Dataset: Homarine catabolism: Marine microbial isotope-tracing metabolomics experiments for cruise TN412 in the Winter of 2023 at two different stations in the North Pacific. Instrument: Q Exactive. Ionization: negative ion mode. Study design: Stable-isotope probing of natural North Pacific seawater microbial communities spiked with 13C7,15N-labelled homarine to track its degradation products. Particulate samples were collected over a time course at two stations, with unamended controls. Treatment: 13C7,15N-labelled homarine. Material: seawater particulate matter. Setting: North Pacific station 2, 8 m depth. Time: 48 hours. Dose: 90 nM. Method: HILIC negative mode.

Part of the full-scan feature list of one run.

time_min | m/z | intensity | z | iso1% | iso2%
15.06 | 194.927 | 1.3e8 | - | - | -
15.06 | 196.923 | 1.2e7 | - | - | -
15.06 | 97.958 | 7.6e6 | - | - | -
15.06 | 314.865 | 7.0e6 | - | - | -
15.06 | 79.956 | 4.5e6 | - | - | -
15.06 | 195.926 | 2.0e6 | - | - | -
15.06 | 292.895 | 7.0e5 | - | - | -
15.06 | 412.832 | 5.8e5 | - | - | -
15.09 | 216.897 | 2.0e6 | - | - | -
15.09 | 96.941 | 1.9e6 | - | - | -
15.09 | 81.952 | 5.6e5 | - | - | -
15.09 | 100.959 | 5.1e5 | - | - | -
15.10 | 96.909 | 2.3e6 | - | - | -
15.10 | 176.916 | 1.4e6 | - | - | -
15.10 | 96.977 | 1.4e6 | - | - | -
15.10 | 97.010 | 8.6e5 | - | - | -
15.12 | 315.865 | 1.2e6 | - | - | -
15.13 | 216.909 | 3.0e6 | - | - | -
15.13 | 330.842 | 1.9e6 | - | - | -
15.13 | 97.206 | 9.4e5 | - | - | -
15.13 | 96.713 | 9.3e5 | - | - | -
15.13 | 80.964 | 4.9e5 | - | - | -
15.15 | 176.997 | 2.9e6 | - | - | -
15.15 | 132.056 | 2.0e6 | - | - | -
15.15 | 157.051 | 6.5e5 | - | - | -
15.15 | 107.043 | 6.3e5 | - | - | -
15.15 | 61.001 | 5.7e5 | - | - | -
15.15 | 147.067 | 5.6e5 | - | - | -
15.16 | 91.029 | 2.0e6 | - | - | -
15.19 | 65.013 | 1.7e6 | - | - | -
15.19 | 61.001 | 5.4e5 | - | - | -
15.21 | 61.017 | 5.3e5 | - | - | -
15.22 | 96.942 | 8.5e5 | - | - | -
15.22 | 108.019 | 4.9e5 | - | - | -
15.24 | 62.996 | 5.1e6 | - | - | -
15.24 | 61.987 | 1.1e6 | - | - | -
15.27 | 212.075 | 2.9e7 | 1 | 11 | 5
15.29 | 118.941 | 1.4e6 | - | - | -
15.30 | 136.939 | 2.7e6 | - | - | -
15.33 | 152.917 | 8.6e5 | - | - | -
15.35 | 74.993 | 1.1e6 | - | - | -
15.50 | 88.987 | 7.0e5 | - | - | -
15.64 | 105.045 | 5.8e5 | - | - | -
15.75 | 82.029 | 6.5e5 | - | - | -
15.83 | 132.056 | 1.0e6 | - | - | -
15.85 | 105.045 | 5.8e5 | - | - | -
15.90 | 61.987 | 8.7e5 | - | - | -
15.96 | 82.029 | 5.3e5 | - | - | -
15.99 | 61.987 | 9.3e5 | - | - | -
16.01 | 94.979 | 7.3e5 | - | - | -
16.12 | 82.029 | 5.7e5 | - | - | -
16.32 | 61.987 | 8.6e5 | - | - | -
16.37 | 132.056 | 1.0e6 | - | - | -
16.37 | 105.045 | 6.0e5 | - | - | -
16.37 | 82.029 | 5.7e5 | - | - | -
16.37 | 121.051 | 5.0e5 | - | - | -
16.49 | 61.987 | 9.5e5 | - | - | -
16.51 | 90.009 | 4.9e5 | - | - | -
16.57 | 105.045 | 5.1e5 | - | - | -
16.71 | 105.045 | 5.3e5 | - | - | -
16.73 | 132.983 | 5.3e5 | - | - | -
16.74 | 61.987 | 8.9e5 | - | - | -
16.82 | 82.029 | 6.0e5 | - | - | -
16.84 | 132.056 | 1.0e6 | - | - | -
16.84 | 105.045 | 5.2e5 | - | - | -
17.04 | 61.987 | 8.6e5 | - | - | -
17.24 | 105.045 | 5.6e5 | - | - | -
17.29 | 116.927 | 1.3e6 | - | - | -
17.29 | 61.987 | 8.7e5 | - | - | -
17.35 | 121.051 | 5.5e5 | - | - | -
17.42 | 82.029 | 6.3e5 | 1 | 5 | -
17.44 | 81.045 | 5.4e5 | - | - | -
17.55 | 105.045 | 6.3e5 | - | - | -
17.55 | 130.040 | 5.5e5 | - | - | -
17.59 | 61.987 | 8.8e5 | - | - | -
17.59 | 94.979 | 6.3e5 | - | - | -
17.61 | 132.056 | 1.1e6 | - | - | -
17.72 | 116.927 | 2.7e6 | - | - | -
17.75 | 61.987 | 8.2e5 | - | - | -
17.90 | 105.045 | 5.9e5 | - | - | -
17.92 | 132.056 | 1.0e6 | - | - | -
17.95 | 61.987 | 8.9e5 | - | - | -
17.98 | 82.029 | 6.3e5 | 1 | 7 | -
18.06 | 112.936 | 1.1e6 | - | - | -
18.09 | 61.987 | 8.6e5 | - | - | -
18.17 | 105.045 | 5.7e5 | - | - | -
18.17 | 81.045 | 5.1e5 | - | - | -
18.29 | 82.029 | 6.3e5 | - | - | -
18.31 | 61.987 | 8.3e5 | - | - | -
18.41 | 82.029 | 6.3e5 | - | - | -
18.46 | 61.987 | 7.8e5 | - | - | -
18.54 | 132.056 | 1.1e6 | - | - | -
18.54 | 81.045 | 5.3e5 | - | - | -
18.55 | 61.987 | 7.1e5 | - | - | -
18.66 | 122.035 | 7.0e5 | - | - | -
18.66 | 136.051 | 7.0e5 | - | - | -
18.66 | 81.045 | 4.9e5 | - | - | -
18.69 | 61.987 | 8.1e5 | - | - | -
18.77 | 105.045 | 6.5e5 | - | - | -
18.80 | 116.927 | 7.7e5 | - | - | -
